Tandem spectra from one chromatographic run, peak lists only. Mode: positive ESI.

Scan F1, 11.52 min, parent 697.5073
87.0494:26 99.0852:27 117.0954:88 157.1110:26 157.1261:35 175.1373:68 186.1297:39 233.1799:44 313.2037:38 331.2133:28 351.2268:33 371.2449:32 380.2492:68 380.7492:28 389.2542:78 409.2720:100 409.7716:31 438.2902:93 438.7957:43 447.2948:96 467.3123:83 467.8163:49 496.3333:74 496.8362:32 505.3379:80 525.3542:60 525.8564:25 554.3748:38 563.3772:71 583.3983:28 621.4191:68 678.4615:28 679.4646:58 694.9817:30 695.2314:38 695.4780:50

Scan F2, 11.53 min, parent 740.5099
115.0805:4 117.0956:5 157.1261:3 175.1367:4 186.1300:4 233.1794:3 380.2497:4 389.2524:4 402.2615:5 409.2718:4 431.2840:5 433.2804:4 438.2918:6 438.7929:3 447.2992:4 460.3060:6 460.8085:4 467.3134:3 489.3257:5 489.8295:4 496.3339:5 505.3394:4 518.3452:4 525.3536:4 547.3695:5 563.3784:4 665.4396:3 679.4588:5 720.8286:16 721.1645:15 721.5015:11 721.8301:5 723.4901:5 736.8432:4 737.5015:7 740.5110:100

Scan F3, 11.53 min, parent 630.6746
158.9688:6 175.1364:2 226.9561:10 373.2383:2 375.2451:2 388.2478:2 389.2537:3 409.2789:3 409.7729:2 432.2729:3 453.2947:2 460.3020:3 461.2861:2 467.3122:4 468.3037:2 489.3275:4 496.3318:5 512.3332:5 518.3488:2 525.3518:4 547.3630:3 554.3808:4 554.8741:3 583.3898:3 627.4355:4 628.7700:2 630.6765:100

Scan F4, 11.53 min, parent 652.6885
117.0954:6 226.9555:4 233.1797:4 371.2446:4 380.2511:5 382.2332:6 389.2599:5 395.2532:4 409.2729:9 409.7823:4 417.2551:4 424.2798:4 431.2808:4 438.2944:8 438.7937:4 447.2931:7 467.3091:4 489.8258:4 496.3336:9 496.8346:5 498.3131:4 505.3312:5 525.3548:6 547.3698:4 554.3755:9 563.3749:4 584.3968:4 621.4103:4 625.3879:4 639.3947:5 652.6863:100

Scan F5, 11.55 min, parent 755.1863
117.0962:4 175.1386:3 366.2356:2 380.2490:3 389.2542:2 395.2565:4 409.2716:4 419.2648:3 424.2761:5 438.2918:4 447.2977:4 453.2975:5 453.7977:3 467.3120:4 477.3070:3 482.3186:4 482.8195:2 496.3326:3 505.3385:3 511.3393:4 511.8398:2 525.3543:2 535.3460:2 540.3611:3 540.8640:2 563.3785:2 569.3812:2 621.4213:3 651.4338:3 679.4630:4 706.1530:3 706.4871:4 706.8276:2 709.4720:3 737.5045:3 755.1874:100

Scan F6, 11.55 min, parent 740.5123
117.0960:5 157.1260:3 175.1370:4 186.1275:3 380.2518:4 389.2544:4 402.2650:4 409.2711:4 431.2846:5 433.2801:3 438.2902:6 447.2976:6 460.3053:5 467.3139:6 489.3241:6 489.8283:3 491.3240:3 496.3338:5 496.8363:3 505.3383:5 518.3470:6 525.3561:4 547.3680:4 549.3649:3 554.3777:3 563.3799:3 607.4054:3 621.4207:5 679.4647:4 720.8317:7 721.1646:8 721.4999:5 723.4891:4 737.5015:6 738.5092:3 740.5121:100

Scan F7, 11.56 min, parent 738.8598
117.0960:49 157.1274:31 175.1385:43 233.1780:24 375.2385:23 380.2495:27 389.2564:42 402.2621:30 409.2705:38 431.2838:34 433.2777:29 438.2899:37 447.2965:41 460.3070:35 467.3145:38 489.3270:40 491.3228:35 496.3351:35 505.3386:36 518.3464:31 525.3563:30 547.3649:26 549.3638:24 563.3798:28 621.4211:40 665.4471:26 679.4625:34 720.8320:30 721.1658:34 721.4995:24 723.4849:30 735.5063:97 735.8388:100 736.1725:66 736.5057:45 736.8398:23

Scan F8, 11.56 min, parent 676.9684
99.0848:28 117.0967:60 133.0919:30 175.1371:39 177.1194:40 388.2512:31 409.2707:30 417.2685:31 438.2893:40 447.2930:36 449.2736:35 467.3166:31 468.3004:28 489.3232:30 496.3293:42 504.3323:33 505.3224:31 519.3384:31 526.3451:35 533.3503:30 554.3698:32 555.3677:43 569.3818:28 576.3779:28 613.9148:29 674.4532:84 674.6974:100 674.9521:100 675.2016:58 675.4513:49 676.9647:50

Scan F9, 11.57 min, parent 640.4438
87.0487:48 133.0889:34 175.1351:44 349.1871:48 380.2504:67 407.2285:32 409.2675:56 409.7717:38 431.2875:43 438.2959:42 447.2944:42 467.3152:92 467.8147:40 489.3379:37 496.3354:100 505.3245:53 511.3384:35 518.3456:54 518.8605:32 525.3508:84 525.8547:37 526.3463:43 554.3726:48 563.3679:46 581.3521:32 583.8977:33 621.4128:35 628.4056:35

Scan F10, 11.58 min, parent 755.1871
99.0847:2 117.0965:4 157.1261:2 175.1377:2 233.1784:2 380.2520:2 389.2549:3 395.2553:3 409.2724:4 409.7708:2 419.2652:3 424.2770:4 438.2907:4 447.2952:3 453.2982:5 460.3060:2 467.3106:3 477.3076:2 482.3173:4 489.3260:2 496.3341:3 505.3383:3 511.3379:4 511.8397:2 525.3538:3 540.3593:3 563.3774:3 569.3799:3 621.4218:3 651.4322:3 679.4658:3 706.1544:3 706.4871:2 709.4734:3 737.5062:3 755.1873:100

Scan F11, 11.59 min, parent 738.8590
117.0951:92 157.1269:56 175.1372:81 233.1799:48 375.2419:46 380.2489:51 389.2537:56 402.2634:66 409.2701:69 431.2837:68 433.2799:70 438.2930:76 447.2972:83 460.3049:88 467.3110:75 489.3256:82 491.3246:63 496.3331:62 505.3386:72 518.3465:77 547.3659:55 549.3644:53 554.3749:53 563.3793:75 576.3872:48 607.4056:47 621.4207:63 665.4440:59 679.4660:86 720.8268:47 723.4880:54 735.5082:85 735.8385:100 736.1750:87 736.5022:67 736.9888:57

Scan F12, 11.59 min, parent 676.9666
99.0850:36 115.0791:28 117.0959:45 133.0908:34 175.1379:40 177.1165:27 233.1809:28 349.1884:28 380.2518:29 389.2509:27 409.2703:36 410.2648:40 431.2845:41 438.2907:41 439.2816:36 447.2965:44 460.3050:31 467.3159:37 468.3056:43 490.3227:31 497.3193:31 505.3299:37 518.3396:32 525.3529:42 526.3500:30 541.3587:35 554.3673:27 674.4521:73 674.6992:100 674.9562:50 675.2089:42 675.4573:54 676.9708:65

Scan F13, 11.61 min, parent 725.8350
117.0958:5 175.1371:5 186.1296:4 233.1816:3 351.2281:3 371.2439:3 380.2487:6 380.7491:3 389.2545:7 409.2710:8 409.7730:4 438.2919:10 438.7913:5 447.2964:9 467.3106:10 467.8141:6 496.3344:8 496.8336:4 505.3371:6 525.3535:6 525.8571:4 554.3741:5 554.8768:3 563.3774:7 583.3969:4 621.4186:7 679.4611:9 680.4661:3 706.1530:24 706.4880:26 706.8208:13 707.1574:6 722.1731:3 724.2534:3 725.8350:100

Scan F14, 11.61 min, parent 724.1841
87.0491:6 115.0797:6 117.0956:13 157.1083:6 175.1386:10 186.1290:8 233.1793:7 351.2288:6 380.2496:10 389.2530:12 409.2715:14 409.7746:6 438.2922:19 438.7922:8 447.2950:18 467.3123:17 467.8126:9 496.3331:14 496.8374:8 505.3362:15 525.3518:13 554.3753:10 554.8782:7 563.3781:14 583.3939:7 621.4210:15 679.4591:15 706.1547:32 706.4883:34 706.8235:16 720.8290:66 721.1634:100 721.4977:65 721.8317:34 722.1660:13 722.4872:8

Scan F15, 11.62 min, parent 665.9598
117.0953:37 133.0909:25 157.1262:34 226.9567:41 405.2497:26 417.2720:36 438.2911:38 439.2799:25 446.2878:34 467.3094:38 475.3135:25 504.3265:30 505.3340:30 511.3307:25 525.3527:37 525.8599:25 526.3417:28 533.3541:34 554.3735:35 562.3709:27 612.4158:37 621.4243:26 663.4429:91 663.6976:100 663.9436:75 664.1989:56 664.4476:31 665.9576:93

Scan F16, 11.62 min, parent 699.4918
87.0491:21 115.0803:30 117.0957:79 157.1083:25 157.1266:37 175.1377:55 186.1290:44 226.9555:23 233.1787:36 313.2042:31 331.2132:23 342.2250:21 351.2295:32 371.2424:22 380.2485:39 380.7522:21 389.2537:74 409.2694:88 409.7708:28 438.2910:90 438.7921:29 447.2957:100 467.3127:75 467.8147:30 496.3344:60 496.8346:33 505.3375:86 525.3534:61 525.8574:26 554.3752:45 563.3773:69 583.3931:26 621.4201:76 622.4225:28 679.4617:78 695.9805:20

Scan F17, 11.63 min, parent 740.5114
99.0856:3 117.0961:5 175.1375:3 373.2414:3 375.2386:3 380.2498:4 389.2544:4 402.2629:5 409.2704:4 431.2839:5 433.2788:4 438.2921:5 447.2964:4 460.3060:5 460.8058:3 467.3131:5 489.3248:6 489.8268:3 491.3232:3 496.3321:4 496.8339:2 505.3385:3 518.3455:4 518.8487:3 525.3561:3 547.3666:4 549.3628:3 554.3743:3 563.3790:3 607.4061:3 621.4205:4 665.4476:3 679.4621:4 723.4869:4 737.5026:5 740.5109:100

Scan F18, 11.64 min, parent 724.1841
87.0490:12 117.0958:25 157.1266:14 175.1369:23 186.1278:20 233.1781:18 351.2286:12 371.2438:12 380.2503:24 389.2535:35 409.2702:34 409.7724:19 438.2925:47 438.7941:18 447.2960:47 467.3130:38 467.8125:18 496.3339:36 496.8354:18 505.3381:37 525.3533:31 525.8552:19 554.3759:23 563.3777:29 583.3970:15 621.4185:31 679.4623:38 680.4635:13 706.1531:35 706.4914:42 706.8228:20 720.8287:73 721.1642:100 721.4971:75 721.8319:32 722.1681:14

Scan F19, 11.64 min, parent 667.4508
226.9553:8 388.2465:5 410.2636:5 417.2678:7 431.2816:6 438.2919:5 446.2898:8 447.2922:5 467.3161:6 468.3031:7 475.3148:9 482.3186:8 496.3335:6 497.3273:5 505.3360:5 525.3530:12 533.3517:7 540.3619:8 554.3788:8 562.3649:5 591.3918:5 598.3924:5 612.4077:6 620.4199:5 621.4201:6 663.9496:8 664.1973:7 664.4543:6 667.4501:100

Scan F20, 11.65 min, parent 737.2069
99.0859:42 117.0956:81 175.1378:68 233.1798:42 373.2425:62 375.2388:46 380.2527:43 389.2545:64 402.2647:78 409.2708:71 431.2835:100 433.2802:70 438.2900:79 438.7943:46 447.2979:83 460.3045:87 460.8061:57 467.3133:89 489.3244:94 489.8269:44 491.3208:65 496.3341:93 505.3376:82 518.3486:85 525.3542:66 547.3640:61 549.3635:45 554.3744:54 563.3804:59 605.4122:42 607.4057:52 621.4188:70 665.4488:47 679.4607:67 723.4896:78 735.5003:55

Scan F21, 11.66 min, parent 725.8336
117.0954:6 157.1086:2 175.1374:4 186.1283:4 233.1788:2 313.2025:2 351.2271:3 371.2416:2 380.2487:5 380.7498:2 389.2531:6 409.2697:8 409.7708:3 438.2903:10 438.7921:4 447.2950:8 448.2976:2 467.3108:9 467.8132:4 496.3324:8 496.8346:4 505.3351:7 525.3539:6 525.8538:3 554.3752:4 554.8754:3 563.3781:5 583.3940:4 621.4174:6 622.4229:2 679.4608:7 680.4636:3 706.1536:5 706.4861:6 706.8170:3 725.8341:100

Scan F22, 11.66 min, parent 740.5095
117.0953:5 175.1367:3 373.2408:3 375.2382:2 380.2511:3 389.2533:3 402.2617:3 409.2700:5 409.7729:2 431.2826:5 433.2801:4 438.2909:4 438.7943:2 447.2959:4 460.3053:5 460.8050:2 467.3113:4 467.8141:2 489.3223:4 491.3207:3 496.3326:4 505.3394:3 518.3459:4 518.8459:2 525.3527:3 547.3652:3 549.3625:2 554.3751:2 563.3787:3 607.4009:3 621.4189:3 665.4465:3 679.4609:4 723.4871:4 737.5007:4 740.5102:100

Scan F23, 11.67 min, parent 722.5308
117.0956:45 157.1261:25 175.1367:44 186.1280:32 215.1490:18 233.1784:27 313.2006:25 331.2132:23 351.2276:33 371.2425:24 380.2491:63 380.7507:20 389.2536:59 409.2698:80 409.7719:34 438.2908:100 438.7934:38 447.2942:74 467.3117:90 467.8135:42 496.3324:79 496.8333:43 505.3369:60 525.3533:64 525.8537:33 554.3745:47 554.8741:24 563.3775:55 583.3959:28 583.8951:19 621.4180:57 622.4220:21 679.4603:75 680.4679:31 720.8278:66

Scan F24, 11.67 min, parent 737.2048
117.0954:79 157.1270:40 175.1368:66 373.2415:56 375.2386:50 380.2498:56 389.2544:62 402.2625:93 409.2693:87 431.2832:81 433.2793:62 438.2906:89 447.2948:85 460.3041:100 467.3128:78 467.8165:47 489.3231:80 489.8255:44 491.3210:73 496.3339:83 496.8358:40 505.3351:66 518.3453:77 518.8517:41 525.3542:53 547.3626:62 547.8679:42 549.3608:47 554.3743:45 563.3779:65 607.4029:50 621.4191:62 665.4447:65 679.4593:54 723.4868:75 735.4996:40

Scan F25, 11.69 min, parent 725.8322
117.0949:5 175.1367:3 186.1277:3 233.1777:2 313.2005:2 331.2104:2 351.2288:3 371.2431:3 380.2480:6 380.7498:2 389.2524:5 409.2697:7 409.7713:3 438.2897:9 438.7923:4 447.2943:7 467.3096:9 467.8118:4 496.3330:8 496.8346:4 505.3360:6 525.3517:6 525.8539:3 554.3734:5 554.8738:3 563.3759:6 564.3804:2 583.3927:3 583.8955:2 612.4162:2 621.4178:6 679.4603:7 680.4609:2 706.1483:2 706.4865:3 725.8326:100

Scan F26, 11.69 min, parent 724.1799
117.0956:65 157.1082:25 157.1264:33 175.1376:55 186.1278:34 233.1777:29 313.2018:29 371.2421:29 380.2479:53 389.2522:63 409.2686:71 409.7703:31 438.2895:99 438.7906:42 447.2927:97 467.3109:100 467.8113:45 496.3315:82 496.8338:42 505.3347:77 525.3517:64 525.8550:43 554.3722:50 554.8749:30 563.3759:70 564.3813:24 583.3951:39 621.4161:76 622.4212:30 679.4594:78 680.4639:34 706.1497:23 706.4836:23 720.8259:35 721.1602:44 721.4955:41

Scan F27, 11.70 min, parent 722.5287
117.0949:49 157.1081:24 157.1252:28 175.1369:43 186.1285:31 233.1776:27 313.2025:32 331.2129:24 351.2280:31 371.2425:21 380.2487:59 380.7500:21 389.2536:67 409.2689:90 409.7719:38 438.2885:95 438.7921:43 447.2942:85 467.3110:100 467.8120:47 496.3315:83 496.8322:45 505.3352:63 525.3525:67 525.8541:35 554.3721:53 554.8746:31 563.3762:62 583.3918:33 583.8975:24 612.4136:26 621.4186:69 622.4242:21 679.4588:83 680.4621:28 720.8271:37

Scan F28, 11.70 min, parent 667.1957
117.0950:7 133.0897:4 226.9546:7 380.2500:5 389.2523:4 409.2681:6 417.2672:4 424.2766:4 431.2827:5 438.2839:8 447.2914:6 461.2959:4 467.3103:7 475.3054:4 489.3207:4 496.3339:6 504.3329:4 505.3287:5 518.3444:6 525.3541:6 533.3465:6 533.8577:4 547.3667:4 554.3677:7 563.3736:4 583.3886:5 612.4158:7 620.4075:4 621.4125:5 667.1972:100

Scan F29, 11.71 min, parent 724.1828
99.0850:29 117.0951:60 157.1091:27 157.1265:25 175.1376:53 186.1280:36 233.1787:27 313.2015:31 351.2274:31 371.2432:29 380.2494:59 380.7511:25 389.2539:73 409.2701:80 409.7728:32 438.2914:93 438.7926:41 447.2952:94 467.3117:100 467.8132:46 496.3321:85 496.8336:45 505.3370:82 506.3404:24 525.3533:66 525.8550:34 554.3745:54 554.8764:28 563.3783:75 564.3816:25 583.3953:33 621.4207:83 622.4253:31 679.4627:85 680.4650:31 721.1609:26

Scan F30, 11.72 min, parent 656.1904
117.0961:5 133.0909:2 157.1264:3 175.1375:3 366.2360:3 409.2718:3 410.2621:3 424.2726:3 438.2955:5 453.2904:3 467.3142:4 482.3202:3 483.3188:3 489.3292:3 496.3280:5 505.3452:3 511.3353:4 525.3466:3 526.3455:3 540.3621:3 541.3511:4 554.3734:3 555.3678:3 569.3795:3 577.3696:3 584.3824:3 612.4117:3 627.4177:3 652.6887:3 652.9313:3 653.1883:3 653.4204:3 656.1917:100

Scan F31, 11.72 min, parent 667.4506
89.0655:5 117.0958:10 175.1375:6 226.9568:9 380.2532:7 389.2476:5 409.2692:10 431.2769:5 438.2900:7 438.7903:5 447.2922:5 460.2991:5 467.3163:8 467.8119:5 489.3217:5 496.3292:10 511.3377:5 518.3443:5 525.3555:10 525.8559:5 540.3649:5 554.3737:8 554.8795:5 583.3914:6 583.8910:5 621.4156:5 641.4333:6 667.4493:100

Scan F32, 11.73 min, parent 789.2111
99.0854:3 117.0964:5 157.1271:4 175.1364:3 186.1288:3 233.1777:2 388.2479:3 389.2557:3 405.2509:2 409.2720:4 417.2679:3 438.2906:4 446.2899:5 446.7940:3 447.2930:4 463.2879:3 467.3135:4 475.3069:4 475.8091:3 496.3305:4 504.3286:4 505.3322:4 533.3511:4 562.3743:4 563.3774:3 583.3937:2 620.4164:3 621.4193:3 679.4634:3 725.8329:3 737.5014:3 740.1753:4 740.5093:5 740.8447:3 753.4962:3 789.2086:100

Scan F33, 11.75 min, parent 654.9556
117.0973:64 133.0925:44 186.1282:74 380.2487:56 389.2538:50 409.2680:52 419.2722:52 424.2774:63 438.2902:59 438.8006:51 446.2881:45 447.2894:73 453.2979:94 453.8027:51 460.3082:65 461.2967:47 467.3181:100 489.3223:55 496.3434:89 497.3303:54 505.3372:48 511.3353:50 525.3528:68 540.3608:50 554.3777:88 554.8843:51 563.3703:61 569.3851:61 584.3909:45 591.3871:50 621.4142:59 651.4464:70 652.4348:79 652.6895:94 652.9396:72

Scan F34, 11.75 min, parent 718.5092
99.0855:21 115.0808:22 117.0960:63 157.1086:24 157.1278:29 175.1374:56 186.1287:29 215.1525:19 233.1799:38 313.2019:21 331.2140:30 351.2294:26 371.2458:25 380.2506:58 389.2554:66 409.2728:62 409.7769:22 438.2922:79 438.7931:26 447.2967:100 448.3001:21 467.3128:77 467.8150:29 496.3355:77 496.8359:25 505.3383:80 525.3566:50 525.8553:25 554.3773:43 563.3807:64 583.3972:28 621.4223:71 679.4628:67 680.4656:23 714.9854:36 715.2354:21

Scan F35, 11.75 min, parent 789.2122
99.0858:4 117.0956:5 157.1272:3 175.1381:4 359.2270:2 388.2485:3 389.2573:3 405.2480:2 409.2735:3 417.2676:3 438.2926:3 446.2903:5 446.7921:2 447.2937:3 460.3062:3 467.3137:4 475.3106:4 475.8126:2 496.3381:4 504.3326:5 504.8316:3 505.3347:3 533.3519:4 562.3745:4 563.3828:3 591.3966:3 620.4166:2 621.4218:3 679.4615:2 695.4591:2 725.8391:4 737.5066:4 740.1744:4 740.5114:4 740.8461:3 789.2112:100

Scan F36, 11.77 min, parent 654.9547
99.0835:50 117.0955:87 157.1288:46 175.1368:47 349.1847:71 409.2704:74 424.7816:50 438.2901:80 447.2930:49 453.2997:57 467.3097:100 476.3002:63 482.3204:53 489.3227:78 490.3223:46 496.3347:79 504.3301:50 511.8412:50 518.3447:72 525.3587:81 525.8541:62 547.8757:49 554.3686:50 563.3721:80 569.3800:54 607.4081:48 612.4205:49 651.4349:50 652.4452:50 652.6858:84 653.4288:48

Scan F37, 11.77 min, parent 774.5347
99.0859:4 117.0962:5 175.1371:4 233.1789:3 361.2216:3 380.2522:3 389.2548:3 395.2563:4 409.2721:4 419.2623:3 424.2759:6 424.7782:3 438.2947:5 447.2959:3 453.2997:5 467.3133:4 482.3200:5 482.8218:3 496.3323:4 505.3399:4 511.3393:4 525.3532:3 540.3609:4 563.3765:3 569.3770:3 569.8813:3 679.4599:4 709.4722:4 725.5019:11 725.8373:13 726.1726:9 726.5037:5 737.5011:3 755.1890:4 767.5146:4 774.5344:100

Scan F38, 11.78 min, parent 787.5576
115.0812:44 117.0960:100 157.1275:54 175.1370:77 186.1291:41 233.1770:42 380.2503:61 388.2471:57 389.2532:64 409.2730:84 417.2684:69 438.2914:73 446.2873:56 447.2977:83 467.3117:70 475.3095:57 475.8102:45 496.3313:75 504.3331:81 505.3350:62 525.3558:45 533.3541:65 554.3708:57 562.3733:72 563.3783:61 591.3926:51 621.4227:45 637.4169:44 679.4630:53 695.4562:47 725.5003:54 737.5049:85 740.1788:70 740.5139:72 753.4965:57 784.5295:50

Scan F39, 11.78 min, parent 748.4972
117.0963:4 725.5010:92 725.8364:100 726.1703:69 726.5058:35 726.8392:16 727.1733:6 744.8416:14 745.1817:18 745.5105:13 745.8490:7 746.1777:3

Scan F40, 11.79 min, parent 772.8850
117.0966:34 157.1259:20 175.1388:36 389.2540:28 395.2573:26 409.2708:27 419.2646:34 424.2762:27 438.2917:35 447.2936:23 453.2993:34 467.3121:38 477.3064:18 482.3185:32 496.3382:33 505.3390:30 511.3410:37 525.3550:29 540.3588:28 563.3819:25 569.3790:22 593.3905:18 598.4026:19 621.4208:27 679.4605:27 709.4697:30 725.5045:81 725.8383:100 726.1714:52 726.5049:28 737.5051:30 767.5161:28 769.5287:46 769.8641:47 770.1953:36 770.5211:21

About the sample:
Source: Mus musculus
Acquired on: impact
This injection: latitude and longitude as deposited: 32.84 N, 117.26 W; extract: 50% methanol; infection phase: post; method: LC-MS C18 positive ESI, maXis Impact; health: Chagas disease (infected); material: feces; time: day 17 post-infection; treatment: Trypanosoma cruzi infection (CL+Luc)
